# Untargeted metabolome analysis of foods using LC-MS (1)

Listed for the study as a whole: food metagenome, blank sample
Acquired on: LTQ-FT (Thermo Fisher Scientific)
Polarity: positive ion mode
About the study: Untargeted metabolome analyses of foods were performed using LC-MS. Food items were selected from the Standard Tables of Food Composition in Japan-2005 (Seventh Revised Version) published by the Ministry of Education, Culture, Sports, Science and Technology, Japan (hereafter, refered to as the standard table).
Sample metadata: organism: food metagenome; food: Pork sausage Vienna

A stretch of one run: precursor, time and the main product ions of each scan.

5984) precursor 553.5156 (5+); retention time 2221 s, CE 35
mzs = [513.7914, 517.1489, 520.6907, 526.5350, 544.0231, 583.0601, 611.8696, 620.8149, 646.1183, 650.5850, 733.8507, 1859.0251, 1886.7113, 1929.2848, 1965.6575, 1967.2469, 1972.2795, 1999.6121]
intensities = [7, 12, 27, 8, 9, 60, 11, 16, 8, 100, 11, 77, 8, 8, 84, 12, 78, 44]

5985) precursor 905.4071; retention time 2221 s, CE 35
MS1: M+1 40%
mzs = [354.0197, 588.4158, 609.1736, 627.4083, 655.3672, 661.5134, 677.3534, 738.2372, 751.1697, 756.3194, 774.1599, 789.2397, 845.9841, 882.5804, 883.9625, 885.4241, 887.1874, 896.9926]
intensities = [16, 14, 26, 25, 23, 36, 21, 16, 14, 100, 39, 38, 23, 63, 26, 32, 63, 26]

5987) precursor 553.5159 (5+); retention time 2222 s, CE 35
mzs = [520.7672, 526.6052, 583.1469, 611.3400, 620.6487, 646.3663, 650.6985, 658.7180, 739.7766, 1855.6302, 1875.3953, 1929.9073, 1949.1067, 1961.1315, 1965.7150, 1973.0275, 1991.3119, 1998.7289]
intensities = [33, 13, 59, 10, 19, 9, 100, 10, 12, 15, 8, 9, 44, 8, 11, 45, 14, 7]

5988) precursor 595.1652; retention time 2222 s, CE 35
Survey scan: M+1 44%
mzs = [378.2903, 457.1974, 473.4513, 475.2730, 491.1055, 499.2401, 511.2789, 523.1437, 529.0931, 541.2437, 559.2414, 571.5200, 576.6695, 577.2969, 580.9220, 582.6459, 584.3172, 585.6899]
intensities = [6, 31, 13, 8, 3, 4, 20, 3, 19, 13, 24, 3, 14, 100, 3, 3, 3, 3]

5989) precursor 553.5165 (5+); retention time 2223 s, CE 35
mzs = [461.0836, 465.7512, 520.6949, 526.4779, 582.7502, 583.3879, 603.9642, 611.5247, 620.7416, 646.3046, 650.6457, 654.7900, 1879.8108, 1895.4408, 1936.2208, 1941.5062, 1947.8821, 1959.6171]
intensities = [5, 5, 22, 6, 21, 19, 5, 9, 13, 11, 100, 6, 10, 5, 27, 16, 5, 32]

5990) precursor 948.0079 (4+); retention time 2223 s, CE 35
mzs = [464.3462, 562.5110, 812.9185, 813.7484, 832.6997, 919.8137, 929.1811, 1077.6625, 1078.3541, 1109.9905, 1110.8030, 1142.5576, 1354.6674, 1638.3810, 1942.4113, 1945.7473, 1957.3656, 1960.2152]
intensities = [9, 9, 54, 15, 10, 45, 9, 100, 18, 63, 15, 26, 8, 8, 8, 36, 9, 25]

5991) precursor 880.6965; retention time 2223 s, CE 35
mzs = [566.9363, 729.7318, 824.7849, 829.3955, 841.4736, 850.1042, 864.5331, 866.6655]
intensities = [12, 15, 10, 24, 12, 12, 67, 100]

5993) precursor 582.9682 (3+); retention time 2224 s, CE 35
mzs = [248.1226, 534.7756, 547.5433, 553.6292, 569.0777, 624.1312, 625.6991, 638.5229, 644.5977, 663.3099, 694.1953, 699.3913, 701.6373, 750.6166, 792.2792, 801.2485, 829.8621, 991.8184]
intensities = [4, 4, 40, 3, 5, 4, 5, 4, 9, 7, 11, 3, 4, 100, 8, 81, 26, 6]

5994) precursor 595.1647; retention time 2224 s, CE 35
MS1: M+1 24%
mzs = [212.8906, 378.2836, 457.3226, 473.5057, 474.5641, 475.2641, 481.2965, 499.2012, 511.0655, 519.7997, 523.0883, 529.1542, 541.2325, 559.2193, 569.4660, 577.1106, 578.4672, 581.7839]
intensities = [2, 8, 26, 7, 5, 10, 3, 7, 10, 4, 3, 18, 6, 22, 2, 100, 4, 2]

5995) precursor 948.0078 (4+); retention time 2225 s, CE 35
mzs = [561.4441, 813.2129, 832.6218, 833.3997, 881.5134, 920.0637, 1077.3821, 1078.0183, 1109.9756, 1110.9171, 1142.4115, 1226.0302, 1354.6754, 1355.6835, 1881.6315, 1928.1873, 1948.6663, 1965.0680]
intensities = [17, 90, 24, 13, 12, 39, 79, 77, 100, 19, 26, 11, 14, 13, 15, 14, 23, 13]

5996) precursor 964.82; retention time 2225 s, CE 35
mzs = [815.9448, 857.3670, 863.4127, 872.7864, 875.1409, 882.6055, 883.8180, 885.2925, 898.8903, 906.4839, 910.2836, 915.3393, 920.5622, 923.0263, 940.1353, 941.1780, 946.5251, 947.4659]
intensities = [19, 34, 19, 38, 63, 24, 23, 22, 22, 21, 28, 25, 51, 100, 31, 85, 86, 27]

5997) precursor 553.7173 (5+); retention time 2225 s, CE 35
mzs = [435.5507, 437.5729, 517.9259, 520.9227, 526.1699, 526.8398, 542.2213, 579.3739, 583.3112, 611.4987, 620.5768, 650.7903, 706.3718, 739.5179, 772.0051, 1852.8000, 1899.2693, 1949.5404]
intensities = [9, 8, 9, 46, 8, 14, 8, 11, 60, 19, 19, 100, 8, 12, 8, 10, 9, 8]

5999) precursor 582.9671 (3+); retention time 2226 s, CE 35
mzs = [506.8488, 529.5444, 547.5039, 571.0405, 573.4858, 604.8943, 644.0022, 644.6867, 684.4457, 694.0737, 737.1397, 750.6611, 751.5140, 791.8974, 801.1417, 829.4641, 830.1411, 991.5046]
intensities = [3, 3, 30, 4, 3, 2, 3, 2, 3, 6, 2, 100, 2, 5, 73, 10, 11, 3]

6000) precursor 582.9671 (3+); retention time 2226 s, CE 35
mzs = [248.1333, 534.4915, 547.1151, 547.7482, 553.4765, 568.4221, 644.7159, 655.4068, 693.9547, 694.6652, 750.7587, 751.6149, 792.0264, 792.7966, 801.2380, 802.0805, 829.7281, 991.6482]
intensities = [4, 5, 4, 35, 4, 3, 7, 3, 8, 4, 100, 10, 4, 3, 90, 6, 30, 3]

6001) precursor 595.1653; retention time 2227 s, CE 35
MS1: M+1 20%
mzs = [378.2405, 457.2355, 473.5003, 475.2709, 511.3061, 523.3242, 529.1518, 533.9664, 541.1017, 545.3281, 546.1671, 548.1208, 551.7427, 559.2672, 576.5624, 577.2396, 579.2908, 584.3140]
intensities = [13, 29, 14, 15, 24, 5, 27, 4, 12, 4, 4, 5, 4, 34, 13, 100, 4, 6]

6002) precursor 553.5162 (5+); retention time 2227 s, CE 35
mzs = [519.3459, 520.6029, 582.8151, 583.4418, 646.2382, 650.5762, 1823.9830, 1905.5690, 1906.5769, 1925.0701, 1951.1166, 1965.8517, 1976.8466, 1977.8646, 1983.2742, 1985.3810, 1989.0920, 1996.8645]
intensities = [7, 9, 12, 6, 10, 71, 8, 6, 14, 30, 16, 32, 6, 13, 32, 14, 11, 100]

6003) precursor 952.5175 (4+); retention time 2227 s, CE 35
mzs = [785.4232, 922.9995, 925.6994, 1022.4731, 1881.1217, 1896.8834, 1916.5530, 1932.3298, 1948.2289, 1949.3757, 1963.0558, 1967.1808, 1973.8661, 1974.5262, 1979.2086, 1982.4823, 1994.2059, 1997.2230]
intensities = [7, 7, 8, 11, 15, 9, 7, 16, 12, 27, 8, 45, 10, 72, 10, 28, 13, 100]

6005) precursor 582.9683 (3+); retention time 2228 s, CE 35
mzs = [248.0440, 474.1500, 496.4781, 528.7957, 534.5316, 547.4399, 571.2761, 572.1272, 573.7568, 644.5479, 694.2360, 750.6758, 792.0237, 801.1284, 829.7477, 991.6964]
intensities = [4, 3, 2, 2, 4, 32, 4, 2, 3, 6, 12, 100, 2, 88, 22, 3]

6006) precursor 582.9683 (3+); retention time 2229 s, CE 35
mzs = [248.0619, 473.9824, 534.5306, 547.5215, 553.2723, 561.0192, 644.4808, 694.2126, 750.7062, 751.5491, 780.0533, 792.5465, 800.9260, 801.5916, 829.7315, 830.6058, 991.6981]
intensities = [5, 2, 7, 44, 2, 2, 4, 9, 100, 14, 2, 2, 33, 47, 20, 3, 3]

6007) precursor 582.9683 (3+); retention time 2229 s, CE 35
mzs = [248.0950, 534.4742, 547.6386, 548.5942, 553.4922, 562.6438, 571.4771, 644.5684, 693.9203, 694.6601, 750.4869, 751.1625, 752.1605, 792.6404, 801.2521, 802.1570, 829.7143, 830.6375]
intensities = [5, 6, 45, 6, 6, 5, 6, 6, 7, 10, 67, 71, 5, 4, 100, 26, 23, 8]

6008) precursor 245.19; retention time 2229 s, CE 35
mzs = [84.9607, 85.9572, 131.9075, 184.9157, 199.1941, 208.9883, 226.9654, 228.8436]
intensities = [4, 100, 7, 48, 27, 3, 43, 2]

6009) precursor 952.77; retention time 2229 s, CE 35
mzs = [781.1190, 818.4752, 824.5406, 829.9798, 833.5873, 840.7087, 850.3490, 867.9874, 904.7393, 909.4151, 910.4182, 911.1776, 912.5058, 918.5757, 922.4314, 933.4935, 934.3455, 936.6177]
intensities = [23, 31, 34, 18, 38, 30, 33, 17, 42, 100, 18, 16, 19, 21, 18, 62, 49, 17]

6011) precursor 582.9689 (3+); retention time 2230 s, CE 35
mzs = [248.2350, 442.2886, 534.3808, 547.5669, 548.6099, 553.5343, 562.1052, 644.7426, 670.1517, 694.0886, 750.6696, 751.5643, 791.9459, 801.2859, 802.1014, 829.7390, 991.7945]
intensities = [5, 2, 4, 28, 2, 3, 3, 8, 2, 11, 100, 14, 3, 73, 9, 21, 2]

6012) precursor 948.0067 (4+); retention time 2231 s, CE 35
mzs = [561.3521, 812.9742, 813.6425, 857.0303, 919.5094, 920.2866, 1077.6609, 1078.5043, 1110.1292, 1142.4302, 1355.7257, 1838.1820, 1856.0858, 1930.9314, 1953.7548, 1970.6316, 1995.4696, 1997.6859]
intensities = [10, 36, 12, 14, 20, 12, 100, 9, 76, 48, 10, 11, 23, 26, 25, 16, 20, 23]

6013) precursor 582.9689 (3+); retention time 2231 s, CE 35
mzs = [248.1606, 474.1630, 534.5927, 547.5913, 548.5643, 550.2211, 553.5707, 560.5330, 645.2527, 694.2585, 711.3384, 750.7563, 751.6896, 801.1258, 801.8312, 802.6422, 829.4610, 830.1937]
intensities = [7, 4, 8, 36, 3, 2, 6, 2, 3, 9, 3, 100, 17, 55, 31, 6, 12, 18]

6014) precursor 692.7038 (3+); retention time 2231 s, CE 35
mzs = [621.1038, 644.8979, 651.0355, 778.9583, 835.6131, 844.4922, 908.4792, 909.1108, 965.8560, 1746.7394, 1939.2592, 1950.1898, 1957.0896, 1965.6156, 1966.6018, 1978.0852, 1988.3186, 1992.4955]
intensities = [11, 6, 11, 7, 6, 8, 17, 10, 12, 8, 16, 14, 100, 6, 19, 13, 7, 8]

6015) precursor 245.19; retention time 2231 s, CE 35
mzs = [85.0166, 85.9926, 132.0208, 185.0549, 187.0600, 199.0998, 221.9969, 227.0893]
intensities = [7, 100, 15, 62, 2, 35, 6, 49]

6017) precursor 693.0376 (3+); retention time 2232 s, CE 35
mzs = [389.3626, 583.6263, 651.0350, 674.5410, 788.0380, 815.6622, 836.0121, 844.6440, 867.6496, 908.6189, 965.9550, 1922.7473, 1940.2413, 1959.4460, 1964.0018, 1966.4415, 1982.9685, 1993.0050]
intensities = [42, 26, 47, 38, 26, 56, 30, 100, 57, 95, 60, 25, 36, 31, 59, 36, 95, 36]

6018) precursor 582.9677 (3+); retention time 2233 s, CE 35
mzs = [500.6032, 534.6691, 547.5032, 552.0931, 565.7816, 644.5123, 645.1998, 662.7412, 685.1782, 694.0024, 750.7178, 751.7034, 792.2072, 801.2623, 801.9581, 829.5062, 830.2606, 830.9333]
intensities = [4, 12, 36, 4, 5, 5, 4, 5, 4, 10, 100, 20, 11, 89, 16, 13, 16, 9]

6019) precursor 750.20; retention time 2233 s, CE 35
mzs = [513.1927, 579.1291, 666.6144, 672.0464, 685.1370, 687.1826, 693.3509, 700.8283, 704.3607, 706.4808, 710.7621, 714.6702, 719.4846, 720.1526, 728.3229, 731.5580, 732.5688, 733.8499]
intensities = [55, 30, 37, 45, 27, 26, 49, 58, 23, 31, 56, 40, 100, 26, 45, 65, 31, 73]
